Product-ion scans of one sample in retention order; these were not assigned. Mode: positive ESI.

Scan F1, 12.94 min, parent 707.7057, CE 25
88.1130:100
262.2540:6

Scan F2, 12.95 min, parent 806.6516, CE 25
184.0742:5
806.6512:100

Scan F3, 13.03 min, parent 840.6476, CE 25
86.0973:26
87.0998:2
104.1080:5
146.9823:4
162.9565:50
184.0739:7
206.0555:3
438.0670:3
640.6017:9
641.6056:7
657.5813:12
672.6280:6
673.6320:6
764.5986:9
765.5984:6
780.5681:13
781.5733:100
796.6255:4
797.6212:5
823.6663:4
824.6733:4
840.6471:57

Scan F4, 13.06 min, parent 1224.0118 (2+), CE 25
84.9519:2
86.0974:10
91.5154:3
146.9823:4
184.0741:2
640.6032:50
641.6064:10
764.5963:79
765.5991:16
823.6695:100
824.6723:24
1624.3550:4
1625.3524:2

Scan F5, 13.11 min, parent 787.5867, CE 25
86.0974:5
125.0006:3
184.0742:100
185.0773:3
787.5894:25

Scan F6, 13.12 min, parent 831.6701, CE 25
86.0976:2
184.0740:41
195.1009:4
299.0638:4
355.0725:6
489.3572:6
515.3706:6
577.5256:3
599.5085:3
771.6141:100
831.6741:63

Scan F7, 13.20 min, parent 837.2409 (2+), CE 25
88.1130:100
91.0583:4
167.0561:5
184.0740:8
239.0963:8
240.0969:7
241.0932:7
299.0629:9
300.0629:9
301.0603:13
302.0609:6
355.0718:12
356.0718:15
357.0689:26
358.0696:20
359.0688:11
360.0703:3
361.0279:5
362.0276:4
418.0391:3
651.5386:7
653.6128:4

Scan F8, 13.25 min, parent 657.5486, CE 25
164.3926:100

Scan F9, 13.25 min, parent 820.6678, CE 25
91.1825:3
184.0740:2
205.1563:1
226.6115:1
820.6666:100

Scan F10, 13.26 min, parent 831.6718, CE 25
184.0742:13
195.0999:5
489.3561:6
515.3725:10
577.5212:3
599.5054:5
651.6546:3
771.6145:100
831.6718:70

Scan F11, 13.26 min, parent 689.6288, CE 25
228.9906:1
398.8517:1
465.3216:1
671.6169:1
689.6281:100

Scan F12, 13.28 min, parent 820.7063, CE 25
184.0742:100
205.1568:37
662.4733:21

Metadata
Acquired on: Thermo Q Exactive Plus Orbitrap
Study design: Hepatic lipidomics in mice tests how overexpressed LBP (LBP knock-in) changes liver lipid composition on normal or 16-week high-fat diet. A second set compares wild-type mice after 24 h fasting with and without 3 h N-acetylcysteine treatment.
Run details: method: positive mode, reversed phase C18; run type: pooled QC; material: Liver; chromatography: Reversed phase; ACQUITY UPLC CSH C18 (100 x 2.1mm,1.7um)
Study: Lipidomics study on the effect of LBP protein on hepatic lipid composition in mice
